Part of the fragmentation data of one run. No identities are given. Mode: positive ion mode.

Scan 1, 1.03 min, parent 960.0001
[825.158, 100] [805.097, 97] [146.076, 93] [607.002, 88] [912.741, 86]
[225.130, 83] [932.221, 83] [868.160, 75]

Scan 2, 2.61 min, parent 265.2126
[244.178, 100] [235.178, 78] [207.160, 29] [176.146, 21] [177.137, 20]
[205.169, 19] [112.074, 17] [215.182, 17] [206.173, 15] [112.112, 15]

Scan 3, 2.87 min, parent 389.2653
[330.092, 100] [116.069, 90] [169.085, 76] [371.197, 68] [387.227, 57]
[154.071, 48] [171.100, 47] [311.228, 47] [149.036, 47] [201.947, 47]

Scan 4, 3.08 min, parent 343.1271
[332.197, 100] [155.884, 97] [132.071, 82] [279.157, 82] [285.969, 81]
[341.155, 81] [151.122, 79] [229.048, 79] [121.086, 75] [185.130, 74]

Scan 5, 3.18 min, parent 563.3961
[292.129, 100] [293.133, 18] [275.034, 15] [277.034, 12] [249.006, 9]
[329.201, 9] [523.304, 9] [339.177, 8] [227.152, 7] [330.086, 7]

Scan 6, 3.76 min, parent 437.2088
[277.034, 100] [277.723, 79] [304.130, 77] [285.949, 72] [332.037, 72]
[338.389, 72] [356.079, 72] [177.087, 71] [331.034, 67] [332.160, 67]

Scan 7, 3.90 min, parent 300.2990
[282.279, 100] [283.282, 20] [252.267, 11] [264.266, 9] [179.934, 6]
[199.032, 6] [212.207, 6] [180.174, 6] [220.952, 6] [265.267, 6]

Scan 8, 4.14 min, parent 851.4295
[437.193, 100] [438.200, 22] [808.009, 13] [439.208, 11] [303.125, 9]
[394.985, 7] [767.994, 7] [437.059, 7] [449.735, 6] [134.974, 6]

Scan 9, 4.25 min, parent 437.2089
[275.034, 100] [380.887, 100] [346.048, 97] [373.345, 97] [416.361, 97]
[342.401, 92] [416.121, 88] [282.020, 85] [325.142, 82] [339.213, 82]

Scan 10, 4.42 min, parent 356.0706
[299.881, 100] [306.361, 94] [159.972, 93] [230.015, 87] [160.972, 86]
[270.968, 86] [187.029, 83] [251.157, 80] [320.146, 80] [220.931, 75]

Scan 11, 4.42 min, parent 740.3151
[356.055, 100] [358.055, 60] [357.058, 19] [407.210, 16] [407.239, 12]
[408.221, 10] [359.055, 10] [163.110, 7] [441.303, 7] [644.804, 6]

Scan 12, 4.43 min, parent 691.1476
[356.058, 100] [358.056, 81] [357.060, 33] [359.057, 23] [360.053, 7]
[270.231, 4] [361.051, 4] [292.070, 4] [375.096, 4] [358.120, 3]

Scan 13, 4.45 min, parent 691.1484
[356.058, 100] [358.055, 64] [357.061, 23] [359.059, 17] [360.051, 14]
[361.054, 3] [211.156, 2] [346.711, 2]

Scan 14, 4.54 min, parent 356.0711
[248.112, 100] [294.046, 91] [296.329, 89] [295.843, 88] [351.901, 85]
[234.969, 83] [310.130, 83] [315.358, 83] [140.154, 82] [185.137, 82]

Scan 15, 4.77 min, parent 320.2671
[318.241, 100] [145.027, 22] [261.197, 21] [208.948, 20] [245.063, 19]
[257.918, 19] [145.099, 19] [276.865, 19] [301.935, 19] [230.873, 18]

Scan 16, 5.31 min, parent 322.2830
[320.221, 100] [140.985, 78] [236.879, 69] [182.992, 67] [277.097, 67]
[145.951, 62] [180.102, 59] [277.157, 58] [312.257, 56] [156.942, 54]

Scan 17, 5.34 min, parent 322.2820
[320.222, 100] [247.248, 54] [320.128, 54] [234.905, 53] [159.901, 47]
[227.908, 46] [219.028, 46] [157.046, 44] [190.020, 44] [263.928, 43]

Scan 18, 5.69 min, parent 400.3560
[341.272, 100] [311.379, 68] [289.107, 67] [318.042, 67] [184.070, 64]
[342.210, 61] [398.198, 60] [199.071, 58] [125.079, 56] [311.189, 55]

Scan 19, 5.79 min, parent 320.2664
[318.237, 100] [308.899, 33] [212.071, 29] [188.881, 26] [246.773, 25]
[295.050, 25] [318.085, 25] [107.970, 23] [300.167, 22] [296.117, 22]

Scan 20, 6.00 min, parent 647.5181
[320.255, 100] [321.257, 36] [250.144, 16] [322.279, 10] [569.727, 6]
[205.146, 5] [337.844, 5] [318.216, 5] [348.275, 5] [350.234, 5]

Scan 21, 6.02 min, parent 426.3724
[384.187, 100] [144.101, 95] [303.031, 74] [321.275, 74] [423.280, 73]
[129.082, 71] [141.962, 68] [149.131, 68] [261.136, 67] [255.155, 66]

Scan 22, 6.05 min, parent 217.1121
[215.051, 100] [111.131, 70] [175.073, 61] [154.084, 58] [149.029, 52]
[169.975, 50] [118.038, 49] [194.950, 48] [180.941, 47] [215.121, 47]

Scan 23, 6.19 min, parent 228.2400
[186.955, 100] [145.932, 97] [163.941, 79] [181.948, 47] [101.937, 35]
[117.932, 30] [131.049, 28] [190.932, 27] [116.107, 27] [163.888, 26]

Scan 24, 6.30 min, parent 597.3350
[595.383, 100] [435.194, 26] [555.848, 15] [323.269, 14] [552.163, 14]
[369.363, 13] [386.910, 13] [491.173, 13] [510.291, 13] [535.278, 12]

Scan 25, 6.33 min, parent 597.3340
[595.378, 100] [327.946, 9] [291.181, 8] [409.207, 8] [431.711, 8]
[285.936, 7] [526.846, 7] [189.048, 7] [431.145, 7] [593.365, 7]

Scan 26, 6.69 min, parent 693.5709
[364.293, 100] [365.296, 48] [366.303, 16] [352.246, 14] [368.220, 12]
[365.215, 11] [256.090, 10] [183.086, 9] [493.865, 9] [165.115, 9]

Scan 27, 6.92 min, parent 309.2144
[184.145, 100] [218.860, 97] [221.144, 84] [259.768, 83] [263.039, 79]
[151.071, 77] [225.052, 76] [279.044, 73] [237.992, 72] [211.177, 70]

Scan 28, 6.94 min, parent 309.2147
[222.154, 100] [298.013, 91] [275.050, 88] [156.180, 87] [126.090, 80]
[265.102, 76] [131.076, 74] [266.003, 74] [183.148, 73] [249.967, 70]

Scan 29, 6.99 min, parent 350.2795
[309.204, 100] [348.285, 74] [194.114, 72] [180.103, 68] [347.218, 63]
[282.869, 59] [122.974, 52] [107.908, 48] [326.204, 48] [144.003, 47]

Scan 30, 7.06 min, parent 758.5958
[390.308, 100] [184.073, 59] [391.309, 29] [185.074, 13] [755.476, 10]
[286.905, 8] [111.853, 8] [291.160, 8] [401.141, 8] [470.115, 8]

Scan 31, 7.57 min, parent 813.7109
[184.073, 100] [811.541, 10] [660.090, 8] [741.812, 7] [323.150, 7]
[354.301, 7] [265.959, 7] [810.593, 7] [341.338, 6] [455.313, 6]

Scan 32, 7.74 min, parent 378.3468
[376.313, 100] [352.099, 97] [324.055, 91] [362.822, 88] [361.070, 87]
[222.172, 80] [375.312, 78] [256.262, 77] [327.060, 74] [334.877, 74]

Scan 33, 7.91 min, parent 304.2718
[302.242, 100] [302.145, 76] [124.992, 73] [245.147, 61] [300.208, 57]
[259.111, 56] [195.197, 54] [159.175, 50] [139.917, 48] [265.757, 48]

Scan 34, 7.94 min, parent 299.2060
[282.280, 100] [283.282, 27] [240.127, 20] [297.200, 19] [266.260, 14]
[153.128, 14] [170.117, 13] [185.170, 13] [256.263, 13] [297.093, 13]

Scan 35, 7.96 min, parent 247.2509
[135.118, 100] [149.130, 51] [244.950, 39] [203.122, 37] [163.151, 36]
[123.115, 33] [177.165, 33] [137.133, 30] [108.085, 29] [109.101, 28]

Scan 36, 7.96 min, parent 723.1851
[301.253, 100] [582.523, 31] [301.753, 29] [583.026, 27] [583.525, 17]
[442.388, 15] [441.887, 14] [302.254, 10] [304.259, 9] [584.026, 9]

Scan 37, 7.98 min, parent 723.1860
[301.253, 100] [582.524, 57] [583.022, 44] [441.888, 32] [301.753, 32]
[583.528, 27] [442.390, 22] [442.890, 11] [302.254, 8] [584.029, 7]

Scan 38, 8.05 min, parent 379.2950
[293.180, 100] [330.252, 70] [250.089, 60] [377.161, 59] [241.074, 58]
[339.169, 53] [376.767, 53] [335.227, 52] [229.072, 51] [340.130, 47]

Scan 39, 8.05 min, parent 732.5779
[184.073, 100] [379.286, 22] [260.924, 9] [374.319, 9] [729.440, 9]
[249.125, 9] [728.470, 9] [384.834, 9] [373.205, 9] [455.967, 9]

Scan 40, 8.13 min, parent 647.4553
[343.193, 100] [361.204, 26] [344.200, 21] [345.197, 8] [327.221, 8]
[362.202, 6] [203.066, 4] [364.161, 4] [185.994, 4] [325.181, 4]

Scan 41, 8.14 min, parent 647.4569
[343.194, 100] [344.198, 27] [361.205, 18] [362.206, 8] [368.159, 6]
[345.202, 5] [347.180, 4] [346.192, 4] [320.240, 4] [239.871, 3]

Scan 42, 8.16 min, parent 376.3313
[358.155, 100] [374.220, 37] [247.041, 37] [341.185, 35] [245.985, 34]
[262.065, 33] [260.063, 29] [282.284, 28] [106.004, 28] [171.991, 28]

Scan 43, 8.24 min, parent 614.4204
[334.159, 100] [335.165, 33] [332.162, 12] [277.089, 10] [275.069, 10]
[614.414, 8] [224.046, 8] [278.091, 7] [238.065, 7] [206.036, 7]

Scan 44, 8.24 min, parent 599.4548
[337.205, 100] [319.194, 74] [338.205, 20] [320.197, 13] [355.209, 9]
[293.296, 7] [596.388, 6] [214.086, 6] [339.177, 6] [297.097, 6]

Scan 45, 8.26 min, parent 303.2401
[301.134, 100] [239.147, 49] [158.980, 47] [105.066, 46] [226.092, 44]
[207.971, 41] [151.152, 39] [265.254, 39] [288.197, 39] [203.117, 38]

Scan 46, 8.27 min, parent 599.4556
[337.204, 100] [319.193, 65] [320.198, 20] [338.209, 13] [596.393, 11]
[224.113, 10] [339.198, 10] [595.844, 8] [303.198, 8] [257.870, 8]

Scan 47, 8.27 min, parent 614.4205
[334.160, 100] [352.167, 21] [335.163, 19] [275.074, 18] [264.079, 15]
[277.091, 15] [291.104, 14] [332.165, 14] [210.033, 14] [244.061, 12]

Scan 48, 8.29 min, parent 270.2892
[158.969, 100] [224.151, 100] [248.246, 98] [166.951, 88] [141.957, 85]
[164.939, 85] [227.908, 85] [127.084, 83] [105.931, 81] [130.121, 79]

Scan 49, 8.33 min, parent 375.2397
[221.914, 100] [331.718, 97] [373.199, 92] [355.246, 90] [168.025, 89]
[260.156, 87] [306.149, 87] [340.178, 85] [162.955, 82] [219.853, 81]

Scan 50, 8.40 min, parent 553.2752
[551.357, 100] [165.092, 46] [419.073, 34] [422.194, 28] [341.305, 25]
[383.255, 25] [478.469, 25] [205.129, 24] [531.087, 24] [420.191, 24]

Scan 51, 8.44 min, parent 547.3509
[254.057, 100] [255.064, 22] [545.366, 17] [531.273, 17] [156.009, 15]
[157.016, 11] [256.058, 11] [464.203, 10] [278.041, 9] [99.058, 9]

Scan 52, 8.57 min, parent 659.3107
[339.286, 100] [340.290, 63] [363.224, 23] [638.309, 20] [639.301, 17]
[318.237, 13] [391.157, 12] [392.173, 12] [341.292, 12] [346.217, 9]

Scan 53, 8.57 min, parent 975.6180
[659.283, 100] [339.285, 37] [660.288, 35] [661.290, 13] [662.295, 8]
[345.208, 5] [337.107, 5] [677.303, 4] [340.292, 4] [339.385, 3]

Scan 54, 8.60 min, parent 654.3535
[637.303, 100] [638.306, 49] [581.238, 37] [351.225, 37] [393.087, 35]
[339.285, 26] [525.180, 18] [639.313, 15] [363.226, 15] [337.021, 15]

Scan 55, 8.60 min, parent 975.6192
[659.286, 100] [660.292, 41] [339.285, 12] [360.175, 12] [351.228, 10]
[337.235, 9] [661.283, 9] [599.530, 9] [341.300, 8] [662.310, 8]

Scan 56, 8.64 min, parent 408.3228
[221.175, 100] [250.178, 82] [266.173, 35] [251.180, 19] [178.117, 17]
[222.180, 16] [406.295, 14] [362.301, 13] [184.075, 12] [206.151, 11]

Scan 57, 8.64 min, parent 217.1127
[186.127, 100] [168.931, 86] [156.095, 83] [195.135, 74] [176.971, 72]
[160.115, 67] [172.205, 58] [203.165, 58] [158.095, 49] [188.012, 48]

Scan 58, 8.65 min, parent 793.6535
[408.307, 100] [250.178, 77] [221.173, 49] [266.173, 23] [409.312, 23]
[251.183, 18] [267.176, 18] [206.150, 15] [192.137, 12] [184.071, 12]

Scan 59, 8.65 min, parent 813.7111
[184.073, 100] [281.108, 12] [811.596, 9] [424.282, 9] [810.599, 8]
[185.074, 7] [430.930, 7] [186.075, 7] [234.771, 7] [349.212, 6]

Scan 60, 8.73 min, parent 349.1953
[310.036, 100] [303.045, 93] [302.239, 79] [303.849, 75] [347.152, 66]
[119.069, 62] [347.122, 59] [282.936, 58] [275.047, 56] [304.845, 55]

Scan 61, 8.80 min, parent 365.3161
[363.167, 100] [270.088, 51] [362.296, 51] [157.046, 50] [225.165, 50]
[363.299, 49] [177.166, 47] [363.122, 46] [280.132, 44] [239.076, 41]

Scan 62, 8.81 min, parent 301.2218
[258.251, 100] [257.250, 32] [276.261, 15] [259.251, 13] [178.169, 8]
[238.167, 8] [133.088, 8] [187.165, 8] [275.250, 8] [299.120, 8]

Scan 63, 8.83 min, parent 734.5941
[184.074, 100] [732.552, 26] [185.076, 8] [351.231, 6] [125.000, 6]
[408.305, 4] [662.597, 4] [331.247, 4] [637.410, 4] [446.287, 3]

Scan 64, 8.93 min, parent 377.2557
[375.247, 100] [375.293, 61] [214.052, 60] [334.252, 57] [184.073, 53]
[371.239, 53] [331.758, 51] [331.210, 50] [339.254, 48] [284.974, 47]

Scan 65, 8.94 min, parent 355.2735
[353.267, 100] [184.071, 85] [146.184, 55] [251.154, 53] [278.264, 52]
[288.931, 48] [187.053, 47] [191.972, 47] [235.970, 46] [218.919, 45]

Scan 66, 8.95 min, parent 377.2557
[375.172, 100] [161.013, 95] [332.262, 95] [243.132, 85] [250.093, 84]
[309.227, 84] [337.172, 84] [375.252, 82] [221.091, 74] [193.190, 71]

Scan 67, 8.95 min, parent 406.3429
[250.175, 100] [206.151, 96] [360.323, 84] [403.739, 63] [362.304, 62]
[358.229, 60] [339.222, 59] [321.206, 56] [185.072, 54] [360.167, 53]

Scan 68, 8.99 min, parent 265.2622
[247.240, 100] [121.101, 56] [149.130, 30] [135.114, 25] [163.150, 20]
[211.978, 19] [248.245, 19] [109.101, 18] [150.141, 18] [165.167, 17]

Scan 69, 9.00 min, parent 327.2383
[266.255, 100] [247.244, 95] [265.254, 77] [186.157, 73] [111.124, 58]
[325.237, 54] [224.211, 53] [284.268, 53] [150.136, 50] [268.266, 50]

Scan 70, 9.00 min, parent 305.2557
[303.136, 100] [95.930, 50] [149.025, 47] [240.074, 44] [286.245, 44]
[157.918, 44] [110.917, 40] [284.300, 40] [303.104, 38] [104.879, 37]

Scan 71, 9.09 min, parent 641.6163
[332.292, 100] [333.294, 38] [639.404, 15] [337.139, 5] [334.301, 4]
[223.107, 3] [622.346, 2] [193.123, 2] [155.110, 2] [577.485, 2]

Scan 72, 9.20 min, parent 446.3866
[381.296, 100] [444.251, 34] [443.268, 33] [404.251, 28] [444.800, 27]
[127.150, 26] [426.306, 26] [431.329, 26] [382.295, 25] [203.086, 24]

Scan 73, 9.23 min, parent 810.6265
[184.072, 100] [808.581, 13] [124.999, 9] [806.568, 8] [264.254, 6]
[363.281, 6] [146.981, 6] [344.237, 5] [722.466, 5] [291.055, 5]

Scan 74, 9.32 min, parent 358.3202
[341.305, 100] [268.274, 92] [267.267, 82] [342.304, 69] [267.840, 52]
[113.100, 51] [227.038, 51] [249.122, 48] [249.252, 48] [356.157, 48]

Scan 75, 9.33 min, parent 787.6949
[184.074, 100] [785.589, 21] [455.277, 21] [784.588, 19] [783.568, 15]
[785.704, 10] [185.075, 9] [457.315, 9] [457.273, 8] [627.563, 8]

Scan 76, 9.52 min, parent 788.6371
[184.074, 100] [784.578, 21] [185.074, 16] [786.597, 13] [785.583, 9]
[206.974, 8] [602.340, 8] [646.215, 8] [174.999, 8] [785.215, 8]

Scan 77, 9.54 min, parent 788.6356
[184.073, 100] [185.074, 15] [786.591, 14] [784.568, 14] [785.586, 13]
[226.955, 13] [306.202, 8] [100.994, 8] [160.803, 8] [765.769, 8]

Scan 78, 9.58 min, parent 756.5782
[184.074, 100] [185.075, 10] [146.981, 9] [551.504, 5] [119.896, 4]
[184.047, 4] [527.614, 4] [226.953, 3] [480.910, 3] [164.991, 3]

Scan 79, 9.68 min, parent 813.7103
[184.073, 100] [811.596, 22] [810.589, 13] [185.076, 12] [809.587, 10]
[183.856, 9] [165.154, 9] [151.159, 8] [158.970, 8] [469.921, 8]

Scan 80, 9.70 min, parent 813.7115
[184.073, 100] [146.984, 10] [455.313, 10] [809.566, 10] [185.077, 9]
[226.957, 8] [810.586, 8] [401.783, 7] [132.062, 6] [132.078, 6]

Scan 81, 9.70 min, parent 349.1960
[304.269, 100] [193.195, 98] [291.116, 96] [111.116, 94] [305.151, 85]
[116.129, 83] [347.255, 83] [114.095, 75] [275.103, 74] [237.228, 68]

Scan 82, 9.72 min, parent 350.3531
[274.882, 100] [114.095, 86] [171.027, 85] [228.164, 81] [310.337, 81]
[167.144, 80] [178.924, 78] [262.124, 78] [333.312, 78] [149.136, 76]

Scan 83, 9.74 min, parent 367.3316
[365.310, 100] [365.136, 73] [216.952, 58] [195.030, 51] [221.225, 47]
[205.919, 45] [350.343, 45] [226.002, 42] [306.282, 42] [162.029, 42]

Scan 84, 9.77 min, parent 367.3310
[365.130, 100] [364.800, 92] [323.775, 85] [357.785, 82] [236.166, 79]
[252.870, 75] [235.882, 72] [346.859, 71] [348.269, 69] [326.191, 67]

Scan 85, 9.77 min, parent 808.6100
[184.073, 100] [806.572, 22] [601.513, 20] [265.961, 17] [602.506, 16]
[146.980, 14] [749.517, 13] [121.064, 12] [226.947, 12] [555.431, 12]

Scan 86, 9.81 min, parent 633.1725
[220.130, 100] [329.239, 87] [226.949, 66] [206.109, 61] [448.100, 53]
[373.096, 44] [443.275, 42] [222.116, 39] [503.417, 39] [598.396, 39]

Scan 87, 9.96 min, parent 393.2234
[257.028, 100] [255.933, 96] [221.121, 93] [284.270, 91] [345.771, 82]
[126.129, 76] [367.251, 76] [352.320, 75] [257.784, 73] [264.278, 73]

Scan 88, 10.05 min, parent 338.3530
[321.318, 100] [123.119, 73] [283.284, 72] [167.144, 71] [114.095, 51]
[139.121, 49] [304.303, 49] [217.075, 40] [107.087, 40] [147.027, 40]

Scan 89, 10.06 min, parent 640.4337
[601.559, 100] [354.886, 98] [203.182, 97] [391.191, 92] [607.566, 92]
[621.255, 88] [298.264, 87] [373.146, 87] [472.202, 87] [474.487, 87]

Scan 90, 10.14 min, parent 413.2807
[301.144, 100] [393.314, 85] [302.145, 76] [346.937, 73] [119.019, 67]
[376.323, 67] [376.180, 60] [394.266, 60] [130.999, 59] [411.244, 59]

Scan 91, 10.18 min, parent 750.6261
[413.264, 100] [414.271, 23] [184.074, 11] [360.329, 8] [393.298, 8]
[415.273, 6] [746.597, 5] [301.142, 4] [684.431, 4] [226.949, 4]

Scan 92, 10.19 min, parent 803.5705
[413.265, 100] [414.269, 20] [301.140, 17] [184.073, 13] [302.151, 8]
[146.980, 8] [415.271, 8] [601.519, 5] [413.160, 4] [800.459, 4]

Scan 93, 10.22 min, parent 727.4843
[685.231, 100] [184.075, 60] [686.231, 40] [683.230, 38] [684.236, 31]
[627.168, 27] [591.505, 24] [129.052, 21] [253.876, 21] [391.265, 21]

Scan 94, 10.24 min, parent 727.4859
[184.072, 100] [683.233, 43] [114.014, 38] [393.299, 37] [601.412, 37]
[429.395, 33] [389.341, 33] [557.434, 32] [688.283, 31] [725.400, 30]

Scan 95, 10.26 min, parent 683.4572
[415.278, 100] [355.107, 93] [482.770, 93] [154.061, 89] [655.931, 79]
[345.208, 77] [681.443, 77] [149.128, 76] [305.158, 76] [391.360, 76]

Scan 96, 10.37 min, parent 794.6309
[184.074, 100] [195.006, 21] [185.077, 17] [727.453, 16] [320.853, 16]
[657.874, 14] [183.822, 14] [711.414, 13] [339.285, 13] [146.982, 12]

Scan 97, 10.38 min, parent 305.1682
[303.109, 100] [236.160, 81] [164.880, 75] [129.983, 73] [230.187, 71]
[216.902, 68] [156.979, 64]

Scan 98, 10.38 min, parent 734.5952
[184.073, 100] [732.545, 15] [185.073, 8] [226.947, 8] [731.597, 8]
[374.222, 6] [262.929, 6] [294.937, 6] [397.337, 6] [158.972, 6]

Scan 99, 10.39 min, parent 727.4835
[725.484, 100] [321.864, 97] [292.965, 88] [611.401, 86] [317.092, 81]
[362.928, 81] [226.953, 80] [641.363, 78] [701.445, 78] [362.326, 77]

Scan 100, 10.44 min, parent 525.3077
[184.888, 100] [320.858, 92] [523.346, 92] [135.007, 77] [429.007, 73]
[522.604, 72] [351.200, 71] [362.042, 68] [271.128, 67] [523.467, 67]

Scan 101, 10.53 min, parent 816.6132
[184.073, 100] [813.688, 11] [198.970, 11] [633.516, 10] [814.684, 10]
[540.898, 9] [146.979, 8] [510.872, 7] [459.184, 7] [185.077, 7]

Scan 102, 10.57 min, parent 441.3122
[438.232, 100] [438.196, 88] [308.895, 56] [315.163, 56] [423.393, 55]
[439.301, 55] [410.353, 54] [394.258, 52] [439.408, 52] [405.196, 50]

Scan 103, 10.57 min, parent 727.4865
[184.073, 100] [675.446, 40] [226.964, 38] [266.971, 38] [511.403, 33]
[295.942, 33] [249.930, 32] [430.926, 32] [657.547, 32] [713.213, 30]

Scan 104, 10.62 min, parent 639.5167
[569.310, 100] [637.350, 69] [474.167, 59] [430.930, 52] [610.020, 50]
[602.662, 49] [450.318, 47] [129.988, 45] [361.218, 44] [227.200, 43]

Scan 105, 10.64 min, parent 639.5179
[569.315, 100] [570.309, 80] [311.294, 74] [222.149, 69] [554.289, 56]
[230.115, 55] [635.471, 55] [216.930, 53] [229.130, 51] [597.297, 50]

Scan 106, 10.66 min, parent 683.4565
[187.157, 100] [613.339, 100] [681.229, 95] [616.563, 93] [119.979, 92]
[240.188, 90] [315.097, 88] [616.375, 88] [679.423, 88] [680.326, 85]

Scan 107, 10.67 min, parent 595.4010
[525.291, 100] [593.386, 44] [463.295, 31] [291.989, 31] [556.547, 31]
[593.445, 31] [226.950, 27] [174.090, 27] [445.388, 27] [175.083, 26]

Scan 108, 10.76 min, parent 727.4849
[184.073, 100] [311.256, 51] [341.048, 50] [347.033, 49] [164.998, 44]
[442.939, 44] [387.297, 42] [685.009, 42] [226.953, 41] [311.936, 41]

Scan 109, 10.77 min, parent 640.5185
[636.637, 100] [569.310, 96] [403.280, 78] [402.206, 77] [495.919, 71]
[578.518, 67] [151.154, 66] [336.925, 66] [214.113, 65] [636.707, 65]

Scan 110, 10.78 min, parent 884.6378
[469.298, 100] [815.513, 94] [848.494, 60] [464.366, 53] [226.952, 52]
[681.421, 48] [158.962, 45] [270.967, 45] [445.459, 45] [200.956, 42]

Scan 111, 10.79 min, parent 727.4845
[725.408, 100] [589.485, 81] [219.173, 80] [629.444, 78] [723.975, 75]
[396.893, 73] [590.466, 73] [626.353, 72] [192.190, 67] [184.076, 66]

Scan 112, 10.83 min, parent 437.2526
[395.239, 100] [434.755, 75] [305.009, 73] [394.974, 72] [353.120, 71]
[391.805, 69] [395.998, 68] [129.990, 64] [434.833, 64] [340.211, 60]

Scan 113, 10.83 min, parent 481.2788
[441.296, 100] [442.302, 61] [129.990, 18] [478.310, 15] [217.104, 12]
[319.040, 12] [378.279, 10] [311.204, 10] [443.305, 10] [212.767, 9]

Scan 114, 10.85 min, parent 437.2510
[232.120, 100] [163.151, 80] [367.205, 80] [349.138, 79] [266.072, 77]
[98.982, 76] [370.686, 76] [160.980, 75] [269.987, 75] [283.971, 73]

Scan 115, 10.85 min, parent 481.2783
[441.299, 100] [442.298, 21] [107.091, 13] [411.149, 13] [333.213, 11]
[411.233, 10] [256.040, 9] [255.102, 8] [278.214, 8] [408.418, 8]

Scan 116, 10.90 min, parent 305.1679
[303.104, 100] [303.139, 99] [275.044, 53] [287.104, 35] [132.987, 33]
[187.964, 31] [276.032, 30] [301.119, 28] [113.058, 27] [288.255, 26]

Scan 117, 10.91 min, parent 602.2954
[600.276, 100] [158.965, 25] [173.076, 20] [129.988, 15] [357.706, 12]
[283.087, 12] [240.093, 11] [598.825, 11] [369.156, 11] [507.192, 11]

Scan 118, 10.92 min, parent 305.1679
[303.108, 100] [277.037, 65] [303.066, 56] [303.173, 53] [271.115, 50]
[289.113, 49] [269.101, 47] [128.057, 43] [276.041, 42] [215.051, 41]

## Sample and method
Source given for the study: Homo sapiens
MS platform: maXis
Preparation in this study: Samples extracted with ethyl acetate or methanol; analysed by LC-MS/MS on a maXis qTOF instrument.
This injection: extract: ethyl acetate; clinical group: cystic fibrosis
Data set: Lung cysticFibrosis tandemMS
Accession: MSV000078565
